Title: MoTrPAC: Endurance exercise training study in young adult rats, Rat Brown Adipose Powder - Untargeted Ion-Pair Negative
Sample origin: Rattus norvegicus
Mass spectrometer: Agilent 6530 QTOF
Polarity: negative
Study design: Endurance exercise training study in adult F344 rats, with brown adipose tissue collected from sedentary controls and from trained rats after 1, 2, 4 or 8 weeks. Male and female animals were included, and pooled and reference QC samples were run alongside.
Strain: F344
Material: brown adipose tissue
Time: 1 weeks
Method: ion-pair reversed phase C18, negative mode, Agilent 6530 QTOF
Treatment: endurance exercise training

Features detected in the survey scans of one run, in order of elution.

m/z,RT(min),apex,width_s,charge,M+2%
957.970,0.09,1.2e4,4,-,-
1062.018,0.09,1.1e4,4,-,-
1155.978,0.09,9.5e3,4,-,-
478.980,0.12,3.0e3,23,-,-
512.930,0.14,2.5e3,9,-,-
368.919,0.17,3.9e3,13,-,-
512.935,0.24,2.7e3,9,-,-
142.021,0.24,2.4e3,5,-,-
362.292,0.25,2.6e3,8,-,-
358.965,0.25,2.5e3,22,-,-
368.920,0.32,3.8e3,41,-,-
638.970,0.34,2.7e3,21,-,-
119.036,0.35,4.9e3,6,-,-
464.987,0.40,2.4e3,52,-,-
512.931,0.45,2.5e3,37,-,-
494.935,0.54,2.6e3,28,1,-
536.916,0.55,2.8e3,33,-,-
318.975,0.62,3.6e3,29,-,-
562.974,0.62,2.5e3,12,-,-
640.951,0.64,2.4e3,28,-,-
692.921,0.65,2.4e3,9,-,-
658.941,0.72,2.5e3,10,-,-
638.969,0.74,2.7e3,22,-,-
552.884,0.75,3.1e3,22,-,-
458.971,0.75,2.7e3,19,-,-
492.950,0.78,3.1e3,15,-,-
552.890,0.82,2.9e3,12,-,-
382.983,0.82,2.5e3,11,-,-
370.919,0.87,2.7e3,6,-,-
1037.931,0.90,3.1e3,24,-,-
452.919,0.90,2.9e3,15,-,-
358.964,0.90,2.5e3,13,-,-
658.935,0.90,2.4e3,14,-,-
258.992,0.92,2.8e3,30,-,-
605.016,1.00,1.3e4,4,-,-
143.991,1.00,9.8e3,3,-,-
669.007,1.00,5.5e3,8,-,-
562.983,1.02,9.1e3,4,-,-
127.001,1.02,5.4e3,3,-,-
684.985,1.05,5.6e3,7,-,-
1116.934,1.05,5.0e3,7,-,-
1016.984,1.05,3.7e3,7,-,-
936.948,1.07,8.7e3,4,-,-
494.972,1.07,8.7e3,4,-,-
854.943,1.07,6.6e3,4,-,-
824.992,1.07,6.1e3,4,-,-
158.994,1.07,5.7e3,8,-,-
938.946,1.07,5.5e3,5,-,-
1020.949,1.07,5.3e3,8,-,-
1034.936,1.07,5.1e3,5,-,-
984.965,1.07,4.4e3,8,-,-
254.975,1.08,8.0e3,6,-,-
1081.950,1.08,5.4e3,6,-,-
1163.955,1.08,4.7e3,7,-,-
227.108,1.08,4.5e3,5,-,-
505.071,1.08,3.2e3,6,-,-
910.884,1.10,1.3e4,6,-,-
1172.882,1.10,1.2e4,4,-,-
1006.865,1.10,1.2e4,5,-,-
1090.870,1.10,1.1e4,5,-,-
548.914,1.10,9.5e3,6,-,-
1098.926,1.10,8.6e3,5,1,-
1186.854,1.10,8.4e3,5,-,-
646.894,1.10,8.0e3,5,-,-
1008.864,1.10,7.8e3,5,-,-
1196.907,1.10,7.1e3,7,-,-
1089.937,1.10,7.0e3,9,1,-
896.911,1.10,6.9e3,5,-,-
828.878,1.10,6.8e3,5,-,-
1171.938,1.10,6.8e3,6,-,-
1049.936,1.10,6.8e3,5,-,-
1076.897,1.10,6.7e3,5,-,-
618.946,1.10,6.5e3,6,-,-
1158.905,1.10,6.4e3,4,-,-
1180.934,1.10,6.2e3,7,1,-
1048.938,1.10,6.1e3,6,-,-
452.933,1.10,6.0e3,5,-,-
991.949,1.10,5.8e3,6,-,-
1114.894,1.10,5.7e3,4,-,-
1130.942,1.10,5.7e3,7,2,-
994.890,1.10,5.7e3,5,-,-
1000.942,1.10,5.7e3,5,1,-
1187.919,1.10,5.3e3,4,-,-
924.860,1.10,5.3e3,5,-,-
1105.914,1.10,5.3e3,6,-,-
999.945,1.10,5.1e3,6,-,-
1016.914,1.10,5.1e3,5,-,-
1033.961,1.10,5.1e3,4,-,-
354.953,1.10,5.0e3,5,-,-
1032.958,1.10,4.4e3,7,-,-
983.969,1.10,4.3e3,6,-,-
1132.930,1.10,4.3e3,5,-,-
1196.964,1.10,4.3e3,6,-,-
767.063,1.10,4.2e3,5,-,-
1173.447,1.10,4.1e3,7,-,-
550.913,1.10,3.9e3,5,-,-
648.894,1.10,3.9e3,4,-,-
912.885,1.10,3.9e3,4,-,-
950.955,1.10,3.8e3,4,-,-
902.958,1.10,3.7e3,8,-,-
587.076,1.10,3.7e3,5,-,-
1174.877,1.10,3.6e3,4,-,-
849.066,1.10,3.4e3,6,-,-
634.920,1.10,3.4e3,7,-,-
963.017,1.10,3.3e3,4,-,-
1142.929,1.12,7.1e3,5,-,-
1073.955,1.12,6.0e3,9,-,-
1073.009,1.12,4.8e3,5,-,-
685.055,1.12,4.2e3,6,-,-
1041.451,1.12,4.0e3,5,-,-
1115.461,1.12,3.5e3,5,-,-
1083.954,1.12,3.5e3,6,-,-
1082.450,1.12,3.5e3,5,-,-
1074.458,1.12,3.3e3,6,-,-
966.931,1.12,3.3e3,4,-,-
699.068,1.12,3.2e3,5,-,-
1090.442,1.12,3.1e3,5,-,-
947.045,1.12,3.0e3,5,-,-
861.076,1.13,1.1e4,7,1,39
845.100,1.13,7.7e3,6,-,-
943.077,1.13,7.6e3,7,-,-
1041.058,1.13,7.2e3,5,-,-
927.104,1.13,6.2e3,7,-,-
961.056,1.13,4.9e3,6,-,-
1025.082,1.13,4.8e3,6,-,-
322.129,1.13,4.1e3,5,-,-
881.014,1.13,3.6e3,7,-,-
701.031,1.13,3.5e3,4,-,-
1043.058,1.13,3.2e3,5,-,-
865.039,1.13,3.1e3,6,-,-
1075.957,1.13,3.1e3,6,-,-
489.096,1.13,2.7e3,6,-,-
977.041,1.15,1.1e4,7,-,-
1091.988,1.15,1.1e4,4,-,-
470.044,1.15,9.7e3,7,-,-
1189.968,1.15,9.5e3,5,-,-
797.054,1.15,9.0e3,4,-,-
337.100,1.15,8.8e3,7,-,-
879.059,1.15,7.6e3,7,-,-
116.929,1.18,6.8e3,4,-,-
161.046,1.22,3.2e3,5,-,-
573.223,1.23,1.2e4,3,-,-
375.154,1.23,9.8e3,4,-,-
345.144,1.23,6.2e3,3,-,-
254.088,1.23,4.6e3,4,-,-
284.098,1.23,4.6e3,4,-,-
268.104,1.23,4.2e3,4,-,-
127.051,1.23,4.1e3,3,-,-
150.079,1.23,4.0e3,3,-,-
412.126,1.25,1.2e4,3,-,-
1174.360,1.25,1.0e4,3,-,-
750.197,1.25,9.5e3,3,-,-
794.243,1.25,9.5e3,3,-,-
471.152,1.25,8.6e3,4,-,-
1044.271,1.25,7.8e3,3,-,-
875.214,1.25,7.0e3,4,-,-
1132.312,1.25,5.3e3,3,-,-
971.208,1.27,9.7e3,4,-,-
721.179,1.27,8.9e3,4,-,-
339.063,1.27,8.7e3,7,-,-
846.193,1.27,8.1e3,4,-,-
1096.223,1.27,7.9e3,3,1,-
1000.227,1.27,6.1e3,4,-,-
111.948,1.27,4.9e3,7,-,-
885.164,1.27,2.7e3,4,-,-
866.159,1.28,8.7e3,4,-,-
616.130,1.28,8.7e3,4,-,-
741.144,1.28,8.4e3,4,-,-
753.074,1.28,7.0e3,4,-,-
1123.259,1.28,4.5e3,4,-,-
873.227,1.28,4.1e3,4,-,-
998.244,1.28,3.6e3,4,-,-
503.047,1.28,3.4e3,4,-,-
521.033,1.28,3.1e3,4,-,-
394.105,1.28,2.5e3,5,-,-
845.176,1.30,8.2e3,4,-,-
304.072,1.30,5.9e3,8,-,-
89.026,1.30,4.4e3,10,-,-
666.212,1.30,2.9e3,5,-,-
643.248,1.32,1.2e4,3,-,-
595.146,1.32,5.7e3,4,-,-
286.060,1.32,5.5e3,5,-,-
769.273,1.32,5.0e3,4,-,-
278.982,1.32,3.2e3,5,-,-
898.314,1.33,1.1e4,4,1,-
118.052,1.33,9.6e3,7,-,-
426.130,1.33,7.7e3,4,-,-
905.385,1.33,7.5e3,4,-,-
628.175,1.33,7.4e3,4,1,-
291.044,1.33,7.1e3,4,-,-
386.147,1.33,6.9e3,4,-,-
271.004,1.33,6.7e3,8,-,-
839.290,1.33,6.5e3,3,-,-
174.089,1.33,4.4e3,5,-,-
904.370,1.33,3.8e3,3,-,-
327.124,1.35,1.0e4,5,-,-
396.120,1.35,8.8e3,4,-,-
166.029,1.35,8.4e3,4,-,-
283.114,1.35,6.6e3,4,-,-
277.060,1.35,6.5e3,5,-,-
1045.009,1.35,5.2e3,4,-,-
714.277,1.35,4.9e3,5,-,-
513.239,1.35,4.4e3,4,-,-
157.037,1.35,4.3e3,4,-,-
334.082,1.35,3.9e3,5,-,-
345.098,1.35,3.6e3,4,-,-
189.089,1.35,3.5e3,5,-,-
370.147,1.35,3.4e3,4,-,-
634.231,1.35,3.4e3,4,-,-
298.116,1.35,3.2e3,8,-,-
114.057,1.37,6.4e3,5,-,-
487.177,1.37,6.2e3,5,-,-
604.246,1.38,8.3e3,4,-,-
98.008,1.38,6.5e3,5,-,-
431.196,1.38,4.0e3,4,-,-
169.008,1.38,3.8e3,4,-,-
556.165,1.38,3.5e3,7,-,-
288.051,1.38,2.6e3,4,-,-
255.111,1.40,8.3e3,6,-,-
423.114,1.40,4.8e3,5,-,-
459.046,1.40,4.0e3,13,-,-
584.197,1.40,3.6e3,4,-,-
139.985,1.40,3.0e3,6,-,-
119.036,1.40,2.9e3,12,-,-
439.086,1.40,2.4e3,5,-,-
168.043,1.42,6.1e3,15,-,-
211.002,1.42,4.7e3,5,-,-
214.182,1.42,4.6e3,9,-,-
484.143,1.42,4.1e3,3,-,-
307.073,1.42,2.8e3,7,-,-
320.075,1.42,2.7e3,11,-,-
205.036,1.42,2.6e3,9,-,-
347.109,1.42,2.4e3,4,-,-
121.089,1.43,9.8e3,6,-,-
323.078,1.43,9.0e3,5,-,-
129.020,1.43,7.4e3,11,-,-
359.158,1.43,6.4e3,4,-,-
299.138,1.43,6.4e3,8,-,-
349.092,1.43,6.1e3,7,1,39
383.098,1.43,5.6e3,6,-,-
346.056,1.43,4.4e3,16,-,-
103.041,1.43,4.2e3,6,-,-
57.036,1.43,3.8e3,6,-,-
354.108,1.43,3.4e3,4,-,-
474.140,1.43,3.3e3,6,-,-
352.019,1.43,3.1e3,4,-,-
308.098,1.43,3.0e3,7,-,-
417.137,1.43,2.6e3,6,-,-
255.132,1.45,9.7e3,7,-,-
314.028,1.45,8.2e3,15,-,-
99.009,1.45,7.8e3,12,-,-
142.999,1.45,7.7e3,11,-,-
331.119,1.45,7.3e3,7,-,-
111.009,1.45,6.1e3,7,-,-
296.136,1.45,6.0e3,9,1,-
418.137,1.45,4.5e3,9,1,-
611.143,1.45,3.9e3,9,1,28
406.149,1.45,3.7e3,6,-,-
431.094,1.45,3.6e3,10,-,-
332.039,1.45,3.5e3,11,-,-
132.924,1.45,3.4e3,6,-,-
388.176,1.45,3.1e3,7,-,-
260.149,1.45,3.1e3,8,-,-
191.020,1.45,2.7e3,7,-,-
768.115,1.45,2.7e3,16,-,-
316.034,1.45,2.6e3,6,-,-
452.072,1.45,2.5e3,8,-,-
458.045,1.45,2.4e3,10,-,-
430.094,1.45,2.4e3,5,-,-
436.058,1.45,2.4e3,11,-,-
274.061,1.47,1.2e4,10,1,-
198.075,1.47,9.6e3,11,1,-
112.988,1.47,7.9e3,7,-,-
292.033,1.47,5.1e3,10,1,51
413.122,1.47,4.9e3,6,-,-
355.059,1.47,4.8e3,12,-,-
343.163,1.47,4.6e3,6,-,-
412.117,1.47,4.1e3,7,-,-
287.010,1.47,3.5e3,9,-,-
336.136,1.47,2.9e3,8,-,-
313.010,1.47,2.7e3,10,-,-
442.073,1.47,2.6e3,12,-,-
318.986,1.47,2.6e3,7,-,-
377.044,1.48,3.3e3,11,-,-
232.013,1.48,3.0e3,11,-,-
438.067,1.48,2.8e3,9,-,-
145.014,1.48,2.6e3,11,-,-
284.090,1.48,2.4e3,9,-,-
356.064,1.50,7.1e3,9,-,-
456.041,1.50,3.1e3,9,-,-
458.040,1.50,2.8e3,7,-,-
477.021,1.50,2.4e3,14,-,-
376.033,1.50,2.4e3,8,-,-
361.077,1.52,3.9e3,11,-,-
437.064,1.52,2.5e3,10,-,-
627.097,1.58,3.0e3,15,-,-
605.117,1.60,3.5e3,8,-,-
298.003,1.62,4.7e3,11,-,-
337.956,1.62,3.9e3,12,-,-
607.033,1.62,3.4e3,10,-,-
318.983,1.62,3.1e3,11,-,-
239.939,1.62,2.8e3,8,-,-
339.951,1.62,2.4e3,10,-,-
444.032,1.63,8.0e3,8,-,-
281.031,1.63,7.6e3,9,-,-
222.015,1.63,6.4e3,19,-,-
466.013,1.63,4.9e3,10,-,-
460.000,1.63,3.7e3,9,-,-
585.050,1.63,3.3e3,8,-,-
400.982,1.65,5.5e3,11,-,-
378.999,1.65,4.4e3,11,-,-
383.097,1.65,4.4e3,7,-,-
255.953,1.65,4.3e3,11,-,-
477.972,1.65,3.3e3,14,-,-
422.966,1.65,3.2e3,8,-,-
385.015,1.65,3.0e3,15,-,-
623.002,1.65,2.9e3,8,-,-
601.017,1.65,2.6e3,9,-,-
274.020,1.65,2.4e3,12,-,-
319.983,1.67,8.9e3,14,-,-
419.960,1.67,3.1e3,14,-,-
542.001,1.67,2.4e3,8,-,-
401.986,1.68,6.4e3,12,-,-
395.971,1.68,2.8e3,13,-,-
304.017,1.68,2.7e3,19,-,-
501.961,1.68,2.6e3,18,-,-
333.120,1.70,2.6e3,10,-,-
243.064,1.72,4.4e3,4,-,-
495.945,1.72,2.6e3,15,-,-
483.988,1.73,3.8e3,28,-,-
286.982,1.73,3.4e3,10,-,-
245.032,1.73,3.4e3,10,-,-
269.009,1.73,3.3e3,9,-,-
351.012,1.73,2.5e3,9,-,-
193.023,1.75,3.7e3,7,-,-
211.001,1.75,3.2e3,13,-,-
308.965,1.75,3.0e3,12,-,-
311.046,1.77,5.0e3,10,-,-
326.001,1.77,4.6e3,20,-,-
282.053,1.77,4.5e3,6,-,-
490.009,1.77,3.5e3,11,-,-
408.005,1.78,3.2e3,12,-,-
469.032,1.78,2.6e3,16,-,-
389.036,1.78,2.5e3,12,-,-
488.011,1.80,6.6e3,10,-,-
328.107,1.80,4.9e3,8,-,-
312.050,1.80,4.5e3,10,-,-
263.986,1.80,4.4e3,10,-,-
295.041,1.80,3.5e3,8,-,-
375.134,1.82,1.2e4,9,1,-
477.066,1.82,8.9e3,7,1,-
395.062,1.82,8.8e3,7,1,13
324.006,1.82,7.2e3,10,-,-
559.068,1.82,5.3e3,8,1,-
413.035,1.82,5.2e3,6,-,-
552.042,1.82,5.1e3,10,1,-
570.015,1.82,4.7e3,11,1,51
401.079,1.82,3.9e3,7,-,-
577.041,1.82,3.8e3,7,-,-
286.105,1.82,3.6e3,11,-,-
476.058,1.82,3.4e3,9,-,-
206.009,1.82,3.2e3,14,-,-
641.071,1.82,3.0e3,6,-,-
491.015,1.82,2.9e3,6,-,-
605.983,1.82,2.9e3,7,-,-
415.033,1.82,2.8e3,9,-,-
647.996,1.82,2.8e3,11,-,-
653.024,1.82,2.7e3,8,-,-
321.074,1.82,2.4e3,8,-,-
265.981,1.82,2.4e3,7,-,-
470.039,1.83,1.1e4,10,1,-
406.009,1.83,7.2e3,10,-,-
481.992,1.83,4.7e3,17,-,-
394.053,1.83,4.7e3,9,-,-
495.037,1.83,4.2e3,7,1,63
233.022,1.83,3.8e3,9,-,-
61.989,1.83,3.3e3,25,-,-
523.979,1.83,3.1e3,10,-,-
484.088,1.83,2.9e3,6,-,-
483.082,1.83,2.5e3,6,-,-
579.039,1.83,2.5e3,9,-,-
581.975,1.83,2.5e3,12,-,-
430.026,1.83,2.5e3,9,-,-
393.049,1.83,2.4e3,11,-,-
563.997,1.85,5.4e3,11,-,-
464.019,1.85,4.7e3,15,-,-
546.023,1.85,4.3e3,9,-,-
646.002,1.85,4.2e3,10,-,-
565.992,1.85,3.1e3,16,-,-
506.007,1.85,2.6e3,10,-,-
628.027,1.87,2.7e3,11,-,-
478.985,1.88,3.3e3,11,-,-
574.949,1.90,4.2e3,13,-,-
143.991,1.90,4.2e3,17,-,-
532.925,1.92,3.8e3,18,-,-
587.003,1.92,2.6e3,17,-,-
522.971,1.92,2.5e3,21,-,-
300.008,1.92,2.4e3,11,-,-
412.935,1.92,2.4e3,32,-,-
316.979,1.93,9.7e3,29,-,-
